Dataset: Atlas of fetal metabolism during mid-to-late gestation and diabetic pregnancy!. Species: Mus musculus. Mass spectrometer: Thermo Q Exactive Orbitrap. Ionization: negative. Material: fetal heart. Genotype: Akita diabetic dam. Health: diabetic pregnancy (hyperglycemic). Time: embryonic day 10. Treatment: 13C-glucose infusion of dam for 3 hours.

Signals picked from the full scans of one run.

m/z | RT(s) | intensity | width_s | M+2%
347.1616 | 725 | 3.6e4 | 17 | -
115.9197 | 725 | 3.3e4 | 20 | -
427.0088 | 725 | 3.3e4 | 24 | -
212.0888 | 725 | 3.1e4 | 33 | -
309.0535 | 725 | 2.9e4 | 33 | -
371.1766 | 725 | 2.8e4 | 20 | -
356.1868 | 725 | 2.7e4 | 24 | -
413.1327 | 725 | 2.4e4 | 20 | -
281.0225 | 725 | 2.3e4 | 33 | -
353.1787 | 725 | 2.3e4 | 17 | -
433.1450 | 725 | 2.3e4 | 20 | -
291.2046 | 725 | 2.2e4 | 13 | -
245.0237 | 725 | 2.2e4 | 20 | -
267.0369 | 725 | 2.1e4 | 24 | -
118.0500 | 725 | 2.1e4 | 110 | -
281.0311 | 725 | 2.1e4 | 24 | -
467.0024 | 725 | 2.1e4 | 27 | -
146.0945 | 725 | 2.0e4 | 20 | -
351.1834 | 725 | 2.0e4 | 17 | -
245.0547 | 725 | 1.9e4 | 24 | -
340.1844 | 725 | 1.6e4 | 17 | -
423.0376 | 725 | 1.6e4 | 17 | -
445.0203 | 725 | 1.5e4 | 20 | -
419.1504 | 725 | 1.5e4 | 17 | -
156.0660 | 725 | 1.4e4 | 286 | -
321.0149 | 725 | 1.4e4 | 33 | -
448.9913 | 725 | 1.3e4 | 26 | -
343.0346 | 725 | 1.3e4 | 13 | -
367.0422 | 725 | 1.2e4 | 27 | -
182.8991 | 728 | 9.6e4 | 33 | -
182.9806 | 728 | 3.7e4 | 110 | -
351.0102 | 728 | 2.3e4 | 30 | -
447.0088 | 728 | 2.2e4 | 27 | -
269.0614 | 728 | 2.2e4 | 33 | -
349.0315 | 728 | 2.2e4 | 27 | -
327.0498 | 728 | 1.7e4 | 24 | -
301.0655 | 728 | 1.6e4 | 23 | -
199.0695 | 728 | 1.6e4 | 17 | -
216.9648 | 728 | 1.5e4 | 149 | -
252.0820 | 728 | 1.5e4 | 30 | -
118.9259 | 728 | 1.3e4 | 67 | -
303.0133 | 728 | 1.2e4 | 24 | -
379.0432 | 728 | 1.2e4 | 17 | -
140.9821 | 732 | 1.8e5 | 20 | -
207.0043 | 732 | 2.2e4 | 23 | -
260.9105 | 732 | 2.0e4 | 153 | -
196.9028 | 732 | 1.9e4 | 64 | -
488.9834 | 732 | 1.2e4 | 17 | -
276.9322 | 735 | 1.3e5 | 156 | -
183.0303 | 735 | 9.9e4 | 30 | -
182.9980 | 735 | 5.4e4 | 62 | -
184.9330 | 735 | 3.4e4 | 37 | -
143.9147 | 735 | 1.8e4 | 96 | -
184.9950 | 735 | 1.7e4 | 58 | -
231.0050 | 735 | 1.2e4 | 26 | -
210.0042 | 738 | 2.3e5 | 20 | -
166.0140 | 738 | 6.9e4 | 20 | -
138.9867 | 738 | 6.5e4 | 117 | -
204.0048 | 738 | 4.4e4 | 23 | -
160.9689 | 738 | 3.5e4 | 139 | -
380.9062 | 738 | 3.5e4 | 100 | -
302.9286 | 738 | 3.0e4 | 93 | -
122.0238 | 738 | 2.3e4 | 23 | -
200.9506 | 738 | 2.0e4 | 114 | -
260.9181 | 738 | 1.5e4 | 146 | -
94.9693 | 738 | 1.5e4 | 30 | -
440.8726 | 738 | 1.4e4 | 107 | -
175.0242 | 738 | 1.2e4 | 13 | -
316.8907 | 738 | 1.2e4 | 82 | -
258.9214 | 741 | 1.3e5 | 167 | -
242.9615 | 741 | 4.6e4 | 96 | -
210.9917 | 741 | 1.7e4 | 20 | -
131.9930 | 741 | 1.7e4 | 17 | -
198.9540 | 745 | 2.6e5 | 149 | -
164.9833 | 745 | 7.7e4 | 89 | -
264.9436 | 745 | 2.6e4 | 97 | -
112.0030 | 748 | 2.2e5 | 20 | -
183.9883 | 748 | 1.5e5 | 20 | -
198.9883 | 748 | 9.5e4 | 16 | -
320.0626 | 748 | 6.0e4 | 20 | -
341.1922 | 748 | 4.3e4 | 16 | -
225.9993 | 748 | 2.7e4 | 20 | -
176.0098 | 748 | 2.7e4 | 24 | -
206.0093 | 748 | 1.9e4 | 13 | -
234.0045 | 752 | 5.7e4 | 20 | -
104.9991 | 752 | 2.4e4 | 156 | -
362.1486 | 752 | 2.3e4 | 24 | -
256.9451 | 752 | 1.4e4 | 133 | -
190.0139 | 752 | 1.4e4 | 17 | -
295.0430 | 752 | 1.2e4 | 24 | -
346.9356 | 752 | 1.2e4 | 79 | -
131.0817 | 755 | 2.5e5 | 24 | -
369.1983 | 755 | 1.2e5 | 20 | -
182.9905 | 755 | 1.1e5 | 61 | -
347.2165 | 755 | 9.9e4 | 20 | -
182.9387 | 755 | 9.0e4 | 20 | -
235.0790 | 755 | 8.0e4 | 31 | -
271.0819 | 755 | 7.4e4 | 31 | -
252.0152 | 755 | 7.2e4 | 17 | -
293.0638 | 755 | 6.8e4 | 27 | -
229.0619 | 755 | 6.8e4 | 27 | -
213.0842 | 755 | 6.6e4 | 27 | -
178.0593 | 755 | 6.1e4 | 24 | -
174.1013 | 755 | 5.3e4 | 24 | -
257.0871 | 755 | 5.2e4 | 24 | -
384.1929 | 755 | 4.6e4 | 27 | -
253.0770 | 755 | 4.1e4 | 27 | -
373.0664 | 755 | 3.9e4 | 27 | -
295.0340 | 755 | 3.6e4 | 27 | -
451.0438 | 755 | 3.3e4 | 27 | -
211.0600 | 755 | 3.2e4 | 31 | -
355.0559 | 755 | 2.9e4 | 24 | -
391.1804 | 755 | 2.7e4 | 20 | -
521.3279 | 755 | 2.1e4 | 14 | -
377.0378 | 755 | 2.1e4 | 27 | -
301.9322 | 755 | 1.8e4 | 96 | -
335.0267 | 755 | 1.8e4 | 24 | -
251.0946 | 755 | 1.6e4 | 24 | -
445.1939 | 755 | 1.5e4 | 14 | -
395.0482 | 755 | 1.5e4 | 24 | -
233.0305 | 755 | 1.4e4 | 27 | -
222.0845 | 755 | 1.4e4 | 24 | -
251.0532 | 755 | 1.3e4 | 24 | -
293.0513 | 755 | 1.3e4 | 14 | -
321.0855 | 755 | 1.2e4 | 20 | -
223.9949 | 755 | 1.2e4 | 17 | -
279.0691 | 758 | 4.7e4 | 34 | -
184.9872 | 758 | 3.7e4 | 47 | -
163.9869 | 758 | 3.4e4 | 86 | -
301.0511 | 758 | 3.4e4 | 34 | -
156.0772 | 758 | 2.5e4 | 24 | -
315.0454 | 758 | 2.4e4 | 31 | -
455.0151 | 758 | 2.2e4 | 27 | -
173.0434 | 758 | 2.1e4 | 37 | -
319.0491 | 758 | 1.5e4 | 27 | -
182.8970 | 762 | 8.3e4 | 30 | -
184.9307 | 762 | 3.2e4 | 17 | -
241.9653 | 762 | 2.7e4 | 83 | -
173.0775 | 762 | 2.3e4 | 24 | -
379.9095 | 762 | 2.0e4 | 100 | -
236.9102 | 762 | 1.5e4 | 163 | -
178.9028 | 762 | 1.2e4 | 279 | -
137.9904 | 769 | 1.7e4 | 124 | -
324.9104 | 772 | 1.4e4 | 117 | -
263.9475 | 772 | 1.3e4 | 76 | -
187.1196 | 775 | 2.2e5 | 25 | -
188.9939 | 775 | 4.5e4 | 28 | -
275.9357 | 775 | 3.5e4 | 153 | -
209.1016 | 775 | 2.6e4 | 25 | -
182.9438 | 775 | 2.2e4 | 14 | -
277.9317 | 779 | 2.6e4 | 160 | -
259.9210 | 779 | 2.4e4 | 164 | -
316.9119 | 779 | 2.0e4 | 123 | -
94.9693 | 779 | 1.6e4 | 52 | -
94.9920 | 782 | 1.5e5 | 75 | -
220.9361 | 782 | 1.2e5 | 157 | -
225.0040 | 782 | 4.4e4 | 21 | -
257.9251 | 782 | 3.7e4 | 171 | -
225.9994 | 782 | 3.2e4 | 25 | -
199.9535 | 782 | 2.9e4 | 139 | -
182.0093 | 782 | 2.2e4 | 21 | -
402.8878 | 782 | 1.5e4 | 107 | -
221.9360 | 782 | 1.4e4 | 160 | -
178.9669 | 782 | 1.2e4 | 104 | -
298.9139 | 786 | 1.3e5 | 189 | -
197.9576 | 786 | 6.9e4 | 135 | -
336.8989 | 786 | 5.5e4 | 192 | -
184.9326 | 786 | 3.8e4 | 50 | -
260.9294 | 786 | 3.5e4 | 132 | -
182.9386 | 790 | 1.0e5 | 39 | -
196.9757 | 790 | 5.6e4 | 18 | -
219.9398 | 790 | 3.5e4 | 160 | -
112.9363 | 793 | 9.1e4 | 22 | -
278.9283 | 793 | 2.0e4 | 142 | -
317.8744 | 793 | 1.9e4 | 25 | -
209.0091 | 797 | 3.9e4 | 22 | -
319.8996 | 797 | 1.9e4 | 134 | -
182.9918 | 800 | 1.0e5 | 43 | -
182.9802 | 800 | 3.0e4 | 74 | -
123.9456 | 800 | 2.3e4 | 22 | -
299.9137 | 800 | 2.2e4 | 189 | -
198.9666 | 800 | 1.4e4 | 168 | -
152.9705 | 804 | 1.7e4 | 162 | -
182.9360 | 808 | 1.2e5 | 25 | -
183.0288 | 808 | 1.0e5 | 39 | -
320.8963 | 808 | 5.3e4 | 168 | -
297.9176 | 808 | 3.8e4 | 125 | -
185.0270 | 808 | 3.4e4 | 46 | -
358.8810 | 808 | 2.2e4 | 127 | -
215.0472 | 811 | 1.7e4 | 162 | -
398.8732 | 811 | 1.6e4 | 102 | -
134.9601 | 815 | 5.5e4 | 293 | -
268.0717 | 815 | 2.9e4 | 138 | -
335.9025 | 815 | 1.7e4 | 192 | -
94.9920 | 818 | 2.1e5 | 43 | -
192.9192 | 818 | 3.6e4 | 142 | -
184.9521 | 818 | 2.9e4 | 43 | -
338.8953 | 818 | 1.9e4 | 137 | -
176.9416 | 822 | 4.0e4 | 159 | -
432.8991 | 822 | 1.3e4 | 110 | -
